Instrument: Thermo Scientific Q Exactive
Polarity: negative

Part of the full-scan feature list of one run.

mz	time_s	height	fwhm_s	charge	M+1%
162.839	62	1.4e5	4	-	-
160.842	62	1.3e5	3	-	-
164.836	62	4.4e4	3	-	-
197.958	65	1.3e5	16	-	-
239.060	66	5.4e4	38	-	-
258.975	66	9.9e4	19	-	-
302.928	66	8.7e4	15	1	19
241.001	66	8.4e4	18	-	-
199.954	66	5.1e4	17	-	-
206.942	66	4.9e4	24	-	-
301.932	66	4.7e4	16	-	-
276.978	68	6.0e4	27	-	-
380.905	69	7.6e4	20	1	25
276.931	73	1.8e5	35	-	-
108.022	74	4.5e4	19	-	-
118.918	74	6.9e4	34	-	-
222.991	74	6.9e4	43	-	-
210.931	75	1.7e5	71	-	-
200.119	75	5.6e4	100	-	-
330.919	76	7.7e4	29	-	-
187.107	76	7.1e4	103	-	-
275.935	76	4.9e4	20	-	-
335.902	76	4.3e4	54	-	-
300.968	77	1.6e5	56	-	-
336.898	78	1.7e5	53	1	20
258.921	78	1.4e5	90	-	-
312.908	78	1.1e5	23	-	-
299.972	78	4.1e4	42	-	-
146.966	80	1.9e5	3	-	-
339.927	80	1.1e5	4	-	-
357.938	80	4.4e4	3	-	-
183.037	80	4.2e4	3	-	-
356.171	81	1.6e5	55	1	19
167.836	81	1.1e5	5	-	-
169.833	81	8.7e4	6	-	-
114.926	81	5.8e4	4	-	-
125.097	81	4.6e4	34	-	-
169.087	81	9.0e4	35	-	-
116.072	82	3.7e5	30	-	-
114.019	82	5.5e4	44	-	-
100.004	82	4.6e4	33	-	-
134.047	83	2.4e5	34	1	7
171.102	83	1.0e5	34	-	-
157.087	83	9.9e4	32	-	-
105.038	83	6.9e4	26	-	-
150.002	83	6.6e4	35	-	-
111.020	83	1.1e5	38	-	-
167.065	84	7.6e4	25	-	-
72.009	85	4.4e4	31	-	-
208.934	92	4.2e5	72	-	-
209.934	92	4.2e4	42	-	-
235.953	98	4.0e5	80	-	-
286.912	98	5.2e4	42	-	-
98.949	117	1.7e5	11	-	-
100.946	117	5.2e4	11	-	-
298.943	118	2.7e5	8	1	4
489.277	118	2.0e5	8	1	28
239.997	118	5.2e4	13	-	-
98.956	120	4.8e4	11	-	-
473.282	120	2.4e5	9	1	28
220.968	120	4.1e4	9	-	-
265.148	122	4.1e5	9	1	12
200.986	122	1.1e5	10	-	-
215.997	122	6.2e4	12	-	-
218.979	122	1.0e5	9	-	-
187.007	122	5.0e4	9	-	-
339.200	123	3.9e5	8	1	19
172.991	123	2.9e5	10	1	6
250.145	123	1.2e5	9	1	17
148.906	123	6.0e4	57	-	-
547.282	123	5.9e4	9	1	30
158.987	124	5.6e4	11	-	-
328.065	124	5.5e4	9	1	18
499.149	124	4.4e4	9	-	-
315.137	125	3.6e5	7	1	14
297.153	125	3.3e5	9	1	16
294.179	125	1.1e5	59	-	-
485.133	125	5.1e4	7	-	-
283.110	126	1.7e5	7	1	17
229.958	127	8.0e4	12	-	-
126.950	128	4.4e4	5	-	-
188.905	128	8.0e4	23	-	-
156.012	128	5.8e4	11	-	-
243.992	129	1.2e5	13	-	-
300.870	130	5.7e4	22	-	-
126.859	130	4.5e4	5	-	-
239.013	130	1.3e5	9	-	-
217.017	130	7.8e4	8	-	-
126.952	133	8.5e4	3	-	-
239.129	134	8.5e4	6	-	-
126.953	135	1.3e5	3	-	-
248.080	135	1.1e5	5	2	24
207.012	137	5.9e4	6	-	-
185.028	138	1.2e5	5	1	13
181.017	138	6.5e4	7	1	20
82.954	139	1.8e5	13	-	-
194.906	139	1.6e5	23	-	-
137.024	139	8.5e4	23	-	-
84.951	140	6.5e4	12	-	-
246.008	141	2.3e5	13	1	9
